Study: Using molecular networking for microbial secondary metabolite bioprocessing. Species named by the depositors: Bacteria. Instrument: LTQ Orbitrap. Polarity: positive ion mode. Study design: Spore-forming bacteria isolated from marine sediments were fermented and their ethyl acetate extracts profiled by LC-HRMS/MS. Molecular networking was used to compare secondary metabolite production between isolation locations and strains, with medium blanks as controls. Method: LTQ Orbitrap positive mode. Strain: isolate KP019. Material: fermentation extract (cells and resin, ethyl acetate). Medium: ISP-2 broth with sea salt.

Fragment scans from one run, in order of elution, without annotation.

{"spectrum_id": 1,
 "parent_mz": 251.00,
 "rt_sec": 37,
 "productMz": [174.9922,98.9843,199.1693,204.2118],
 "rel_int": [1000,719,29,22]}

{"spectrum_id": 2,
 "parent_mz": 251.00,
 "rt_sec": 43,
 "productMz": [174.9921,98.9843,204.2139,140.0109],
 "rel_int": [1000,797,27,21]}

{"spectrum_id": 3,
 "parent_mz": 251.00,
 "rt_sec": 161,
 "productMz": [174.9920,98.9842,199.1735,204.2112,193.0030],
 "rel_int": [1000,790,28,27,26]}

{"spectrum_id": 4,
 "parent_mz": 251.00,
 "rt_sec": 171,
 "productMz": [174.9921,98.9843,199.1785,204.2091],
 "rel_int": [1000,789,27,25]}

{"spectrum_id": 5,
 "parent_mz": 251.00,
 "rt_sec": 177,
 "productMz": [174.9921,98.9843,199.1731,204.2109,193.0035],
 "rel_int": [1000,764,27,27,23]}

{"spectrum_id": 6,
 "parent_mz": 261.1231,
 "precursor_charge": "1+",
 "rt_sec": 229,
 "productMz": [136.0758,233.1282,197.1285,147.0442,155.0816,216.1021,244.0966,70.0652],
 "rel_int": [1000,888,272,173,165,46,45,23]}

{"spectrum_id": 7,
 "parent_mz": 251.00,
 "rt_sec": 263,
 "productMz": [174.9922,98.9843,204.2080,130.0425],
 "rel_int": [1000,824,44,21]}

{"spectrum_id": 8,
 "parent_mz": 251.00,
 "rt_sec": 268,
 "productMz": [174.9922,98.9843,193.0028,204.2120,214.1833],
 "rel_int": [1000,728,41,37,20]}

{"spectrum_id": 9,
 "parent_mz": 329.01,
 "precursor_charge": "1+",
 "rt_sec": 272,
 "productMz": [252.9969,251.0000,174.9921,176.9890,98.9842,252.0034,273.8179],
 "rel_int": [1000,540,323,150,144,79,73]}

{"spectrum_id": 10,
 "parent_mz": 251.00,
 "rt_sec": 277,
 "productMz": [174.9921,98.9842,199.1762,204.2071,193.0030],
 "rel_int": [1000,681,29,27,27]}

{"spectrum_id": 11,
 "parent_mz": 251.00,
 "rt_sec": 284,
 "productMz": [174.9921,98.9842,216.0177,204.2089,193.0031],
 "rel_int": [1000,732,25,23,20]}

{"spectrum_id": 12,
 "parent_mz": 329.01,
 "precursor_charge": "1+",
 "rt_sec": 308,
 "productMz": [252.9968,250.9998,174.9920,176.9889,98.9842,273.8178,252.0029],
 "rel_int": [1000,560,318,168,134,81,63]}

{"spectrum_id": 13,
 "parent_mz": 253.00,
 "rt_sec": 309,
 "productMz": [98.9842,176.9890,174.9922,204.2081,199.1721,175.9952,97.8734,130.1399,197.0850,187.9098,85.0228,189.8577,198.8548],
 "rel_int": [1000,711,614,55,42,37,33,32,30,30,30,30,29]}

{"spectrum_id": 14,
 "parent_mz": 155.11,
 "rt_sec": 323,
 "productMz": [109.1005,137.0951,119.0847,67.0539,111.0797,95.0849,125.0952,71.0487,86.0722,105.0217,55.9568,97.0003,149.9637,114.0230,79.0007,90.8898,74.0453],
 "rel_int": [1000,682,308,149,81,65,56,49,32,32,31,30,30,29,28,26,26]}

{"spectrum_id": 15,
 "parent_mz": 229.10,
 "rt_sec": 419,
 "productMz": [201.1019,183.0917,187.0865,211.0864,159.0917,188.0705],
 "rel_int": [1000,137,127,78,49,27]}

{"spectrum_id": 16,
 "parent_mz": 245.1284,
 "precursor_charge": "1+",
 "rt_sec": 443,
 "productMz": [217.1334,120.0809,200.1071,131.0493,70.0653,228.1021],
 "rel_int": [1000,717,50,43,42,23]}

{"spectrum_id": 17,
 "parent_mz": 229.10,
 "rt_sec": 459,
 "productMz": [201.1019,187.0865,183.0916,211.0865,159.0917,188.0707],
 "rel_int": [1000,132,127,73,49,21]}

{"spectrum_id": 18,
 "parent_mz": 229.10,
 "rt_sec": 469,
 "productMz": [201.1019,187.0866,183.0917,211.0865,159.0917,188.0705],
 "rel_int": [1000,133,129,71,53,22]}

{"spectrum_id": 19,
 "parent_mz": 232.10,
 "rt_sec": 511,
 "productMz": [130.0653,176.0705,204.2064,199.1960,122.0115,103.0719,179.1683,157.1555,106.8903,167.9986,224.8046,188.0155,107.9363,226.1469,199.0561,162.1385,57.9668,96.0608,156.8897],
 "rel_int": [1000,118,42,35,31,26,25,24,23,23,23,22,22,21,21,21,20,20,20]}

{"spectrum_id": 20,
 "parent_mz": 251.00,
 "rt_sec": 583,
 "productMz": [174.9922,98.9843,204.2046,150.9053,139.0903],
 "rel_int": [1000,685,31,23,22]}

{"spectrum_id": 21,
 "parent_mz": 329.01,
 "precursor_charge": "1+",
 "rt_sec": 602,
 "productMz": [252.9970,251.0000,174.9922,176.9891,98.9843,273.8179,252.0035,284.0781],
 "rel_int": [1000,571,346,149,124,95,68,21]}

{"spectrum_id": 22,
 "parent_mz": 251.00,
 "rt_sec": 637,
 "productMz": [174.9920,98.9842,116.9945,204.1975,199.1581,199.1665,91.0675,146.9467,135.0635,115.9037,151.1362,99.8686,75.1008,59.0179],
 "rel_int": [1000,765,31,30,26,26,22,21,21,21,21,21,21,20]}

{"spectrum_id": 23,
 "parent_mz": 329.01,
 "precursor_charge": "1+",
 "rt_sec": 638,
 "productMz": [252.9970,251.0000,174.9921,176.9890,98.9842,273.8180,252.0037],
 "rel_int": [1000,495,318,152,135,86,72]}

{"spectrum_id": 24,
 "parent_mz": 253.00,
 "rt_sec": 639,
 "productMz": [98.9843,176.9892,174.9922,175.9964,204.1980,199.1684,227.0567,102.0563,168.2095,74.9236,64.0458,229.0096,73.9840,118.1120,140.9860,55.9138,102.0023,172.0980,213.7666,85.0723,79.0139],
 "rel_int": [1000,626,602,60,58,46,42,39,38,38,38,36,36,35,34,34,34,33,33,32,28]}

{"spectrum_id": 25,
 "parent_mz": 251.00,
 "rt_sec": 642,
 "productMz": [174.9921,98.9842,204.1983,246.7676,224.2287,162.8057,115.1102,88.9608,201.9745],
 "rel_int": [1000,690,35,22,22,22,21,21,20]}

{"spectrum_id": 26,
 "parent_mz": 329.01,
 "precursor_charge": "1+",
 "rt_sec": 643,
 "productMz": [252.9970,251.0000,174.9921,176.9891,98.9842,273.8179,252.0034,311.1496],
 "rel_int": [1000,544,360,158,151,105,80,21]}

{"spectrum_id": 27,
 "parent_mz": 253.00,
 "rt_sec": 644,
 "productMz": [98.9843,176.9892,174.9921,204.1990,82.8928,204.1145,148.1429,100.8571,170.0694,208.0681,89.0413,175.8594,199.1705,96.0211,170.0594,63.0070],
 "rel_int": [1000,625,616,63,40,40,39,39,38,36,36,35,35,34,34,33]}

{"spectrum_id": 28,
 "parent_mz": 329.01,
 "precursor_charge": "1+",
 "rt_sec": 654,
 "productMz": [252.9970,251.0000,174.9921,176.9890,98.9843,273.8180,252.0033,177.0546,175.9957,284.0774],
 "rel_int": [1000,511,329,161,130,88,65,44,21,20]}

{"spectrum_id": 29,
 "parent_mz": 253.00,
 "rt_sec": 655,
 "productMz": [98.9843,174.9923,176.9892,199.1757,204.1983,122.8923,78.0627,140.9991,118.8923,158.8850,90.9010,212.7531,93.8618,96.1093,201.8145,241.8164,95.0881],
 "rel_int": [1000,655,609,67,56,46,43,42,37,36,36,36,35,35,34,33,31]}

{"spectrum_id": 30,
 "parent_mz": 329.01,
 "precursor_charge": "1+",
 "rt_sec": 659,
 "productMz": [252.9969,251.0000,174.9920,176.9890,98.9842,273.8179,252.0031,177.0544],
 "rel_int": [1000,511,332,149,121,91,63,30]}

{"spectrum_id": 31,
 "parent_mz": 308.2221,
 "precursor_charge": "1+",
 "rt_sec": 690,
 "productMz": [290.2111,233.1566,291.2145,234.1602,217.1620,262.2162],
 "rel_int": [1000,597,178,73,34,23]}

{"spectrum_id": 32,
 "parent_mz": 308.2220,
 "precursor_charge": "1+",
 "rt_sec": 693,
 "productMz": [290.2112,233.1568,291.2146,234.1604,262.2165],
 "rel_int": [1000,236,166,39,25]}

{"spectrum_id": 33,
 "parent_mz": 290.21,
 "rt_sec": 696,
 "productMz": [262.2164,272.2007,192.1383,179.1304,204.1383,178.1226,136.0758,206.1539,122.0602,180.1382,160.1121,234.1488,234.1853,273.8181,246.1851,123.0680,244.1694,248.1643],
 "rel_int": [1000,310,213,188,137,135,88,81,68,57,49,41,37,33,31,31,27,26]}

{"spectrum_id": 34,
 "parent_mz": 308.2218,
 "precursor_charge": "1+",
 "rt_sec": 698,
 "productMz": [290.2111,233.1567,291.2145,234.1603,262.2163],
 "rel_int": [1000,287,154,44,26]}

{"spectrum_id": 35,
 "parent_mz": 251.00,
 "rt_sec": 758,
 "productMz": [174.9920,98.9842,204.1940,65.0821,82.9702,222.1234,205.1403,150.1888,245.0444],
 "rel_int": [1000,756,35,23,23,23,23,22,22]}

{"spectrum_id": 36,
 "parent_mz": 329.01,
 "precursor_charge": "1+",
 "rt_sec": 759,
 "productMz": [252.9969,251.0000,174.9921,176.9891,98.9843,273.8180,252.0035,284.0782],
 "rel_int": [1000,516,346,159,129,100,65,25]}

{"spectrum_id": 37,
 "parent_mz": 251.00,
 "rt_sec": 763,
 "productMz": [174.9922,98.9843,204.1957,111.1299,199.1868,131.8572,155.0381,161.9466,166.9459,80.0158,129.9111,158.9880,147.0638,178.8895,76.9821,233.7599],
 "rel_int": [1000,816,33,27,27,26,25,23,23,23,22,21,21,20,20,20]}

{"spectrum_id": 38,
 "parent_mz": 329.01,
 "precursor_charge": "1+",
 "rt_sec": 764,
 "productMz": [252.9969,250.9999,174.9921,176.9890,98.9842,273.8180,252.0032],
 "rel_int": [1000,521,321,146,117,101,69]}

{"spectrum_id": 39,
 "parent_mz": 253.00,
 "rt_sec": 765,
 "productMz": [98.9843,174.9922,176.9892,199.1793,175.9949,78.9818,143.9554,145.8465,78.9629,89.9012,92.1164,167.9768,210.9218,147.9171,186.0119,146.0261,67.9629,148.9896,182.1319,181.0724,78.0919,77.9133],
 "rel_int": [1000,693,631,58,48,46,40,40,39,38,37,36,36,36,36,36,35,34,34,34,34,34]}

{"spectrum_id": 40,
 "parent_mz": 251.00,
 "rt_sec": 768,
 "productMz": [174.9920,98.9842,204.1917,187.1549,246.0226,101.1132,71.9705,59.9530,199.1802,245.8358,188.2362,195.9322,174.0977,201.1296,103.1123,93.8955,81.0146,83.0827],
 "rel_int": [1000,766,46,28,26,25,25,23,23,23,23,23,23,23,22,21,21,21]}

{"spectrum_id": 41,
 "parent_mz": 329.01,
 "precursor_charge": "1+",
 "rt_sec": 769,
 "productMz": [252.9971,251.0001,174.9922,176.9892,98.9843,273.8181,252.0037],
 "rel_int": [1000,498,315,171,132,97,60]}

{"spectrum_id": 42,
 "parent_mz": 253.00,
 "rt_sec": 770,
 "productMz": [98.9843,176.9893,174.9922,204.1918,102.1120,140.0107,212.0934,173.7937,199.1733,175.9924,226.1748,83.9985,112.0725,110.1300,85.0413,157.9411,87.0840,113.9283,87.9141,60.9841],
 "rel_int": [1000,649,631,63,44,42,42,40,40,40,39,38,38,37,37,36,35,35,34,33]}

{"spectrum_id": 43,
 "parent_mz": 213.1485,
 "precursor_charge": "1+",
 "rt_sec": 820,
 "productMz": [149.1320,177.1267,159.1163,213.1478,135.1165,81.0697,133.1008,125.9859,143.9963,111.0802,95.0855,93.0697,67.0541,184.1524,97.0645,199.1662,167.0113,131.0847,99.0803,204.1938,107.0852,117.0698],
 "rel_int": [1000,775,620,499,275,158,147,101,63,58,50,48,43,41,41,41,34,34,32,30,28,26]}

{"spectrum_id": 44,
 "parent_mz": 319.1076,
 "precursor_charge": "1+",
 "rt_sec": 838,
 "productMz": [301.0967,144.0444,118.0651,174.0548,273.1019],
 "rel_int": [1000,221,187,112,85]}

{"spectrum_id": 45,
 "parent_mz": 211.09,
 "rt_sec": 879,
 "productMz": [169.0761,211.0866,185.0710,183.1492,194.0792,193.1589,170.0792,193.1220,194.1178,86.0966,175.1477,138.1275,123.1300,204.1940,185.1200],
 "rel_int": [1000,870,215,187,173,102,65,52,48,37,36,26,21,21,20]}

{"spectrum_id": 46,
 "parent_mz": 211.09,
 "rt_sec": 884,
 "productMz": [211.0865,193.0759,169.0760,185.0709,183.1492,193.1584,194.0793,193.1221,175.1480],
 "rel_int": [1000,913,621,134,81,41,34,26,21]}

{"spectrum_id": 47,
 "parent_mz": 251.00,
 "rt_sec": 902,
 "productMz": [174.9919,98.9842,204.1963,130.1686,84.9706,74.9623,194.1276,200.7621,76.0421,168.0733,199.1702,199.1738,60.0583],
 "rel_int": [1000,728,48,27,26,23,23,23,23,23,22,22,20]}

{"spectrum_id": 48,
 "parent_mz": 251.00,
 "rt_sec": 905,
 "productMz": [174.9922,98.9843,204.1960,149.1286,112.9746,79.0621,109.8460,133.1430,164.8933,67.9803],
 "rel_int": [1000,735,33,27,25,25,25,24,22,21]}

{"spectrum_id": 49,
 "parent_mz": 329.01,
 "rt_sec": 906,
 "productMz": [252.9971,251.0001,174.9922,176.9891,98.9844,310.1313,273.8179,252.0038,311.2213,311.1334],
 "rel_int": [1000,490,316,149,134,128,105,64,23,22]}

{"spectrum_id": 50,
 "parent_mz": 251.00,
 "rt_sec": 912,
 "productMz": [174.9922,98.9843,204.1962,202.9869,137.9440,222.8130,111.0591,84.0120,84.0860,186.0412,92.9875,117.9267,190.1344,199.2064,175.2111,80.9686],
 "rel_int": [1000,717,41,31,27,27,26,23,22,22,22,22,21,21,21,20]}

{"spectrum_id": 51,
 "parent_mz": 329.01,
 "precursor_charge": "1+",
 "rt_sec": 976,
 "productMz": [252.9972,251.0002,174.9923,176.9892,98.9844,273.8183,252.0036,284.0788,266.2478],
 "rel_int": [1000,509,341,164,114,102,60,22,20]}

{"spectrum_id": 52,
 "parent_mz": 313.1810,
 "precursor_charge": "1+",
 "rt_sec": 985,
 "productMz": [249.1822,273.8177,295.2265,298.1573,250.1855,294.2148,277.2165,284.0769,252.0974,264.1034,204.1897,265.7614,295.1901,199.1875,236.2401,249.1426,284.9629,76.0899,265.7216,274.9911,86.1231,280.9382],
 "rel_int": [1000,256,210,146,120,91,56,48,39,38,38,35,34,33,32,31,28,27,26,26,25,25]}

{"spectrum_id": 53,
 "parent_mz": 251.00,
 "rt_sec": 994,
 "productMz": [174.9920,98.9842,204.1968,79.8903,199.1786,112.0384,129.8940,188.9402,67.8881,150.1862,212.9615,141.8408,71.9669,108.1142,89.0273,61.9864],
 "rel_int": [1000,739,43,28,27,27,27,26,26,25,25,25,23,21,21,20]}

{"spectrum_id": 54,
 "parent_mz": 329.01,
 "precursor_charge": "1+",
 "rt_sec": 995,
 "productMz": [252.9971,251.0001,174.9922,176.9892,98.9843,273.8179,252.0033,188.1642,311.2211],
 "rel_int": [1000,584,332,147,135,119,70,50,33]}

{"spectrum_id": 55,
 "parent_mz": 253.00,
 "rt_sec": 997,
 "productMz": [98.9842,176.9891,174.9921,199.1866,204.1923,105.0881,152.0675,192.9724,183.8371,119.1432,221.2150,101.9896,79.9841,224.1439,108.9778,198.9796,90.0514,192.9802],
 "rel_int": [1000,649,639,91,77,54,54,51,46,42,42,40,40,40,40,40,39,37]}

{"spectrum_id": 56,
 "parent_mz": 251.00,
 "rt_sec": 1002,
 "productMz": [174.9921,98.9843,204.1945,166.0191,245.0608,199.1885,189.9387,226.2075,146.9194,201.8795,101.0016,156.0545,184.9235,184.2033,132.0469,226.1821,120.8892,67.0354,101.0599,92.9348],
 "rel_int": [1000,763,45,30,30,30,27,26,26,25,24,24,24,23,23,22,22,22,22,22]}

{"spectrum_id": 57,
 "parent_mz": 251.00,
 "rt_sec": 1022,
 "productMz": [174.9922,98.9843,204.1969,153.0191,68.0314,84.9383,186.0260,122.9152,203.0752,89.8624,59.0226,68.8809,119.0261],
 "rel_int": [1000,778,37,25,24,24,24,24,23,23,22,22,22]}

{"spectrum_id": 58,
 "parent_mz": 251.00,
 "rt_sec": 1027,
 "productMz": [174.9922,98.9843,199.1788,204.1953,161.0836,156.8597,160.1819,81.0306,62.0259,224.7858,56.0829],
 "rel_int": [1000,721,42,32,30,27,25,23,22,22,21]}

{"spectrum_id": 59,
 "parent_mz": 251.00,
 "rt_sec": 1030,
 "productMz": [174.9922,98.9843,204.1935,193.0029,199.1724,224.8533,106.0293,108.8604,233.8507,233.8604,73.0082,75.8726],
 "rel_int": [1000,741,36,34,32,29,25,25,25,24,21,21]}

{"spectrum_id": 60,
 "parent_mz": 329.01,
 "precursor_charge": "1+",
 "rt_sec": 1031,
 "productMz": [252.9971,251.0002,174.9922,176.9891,98.9843,273.8181,252.0034,311.2213],
 "rel_int": [1000,542,316,158,129,115,77,71]}
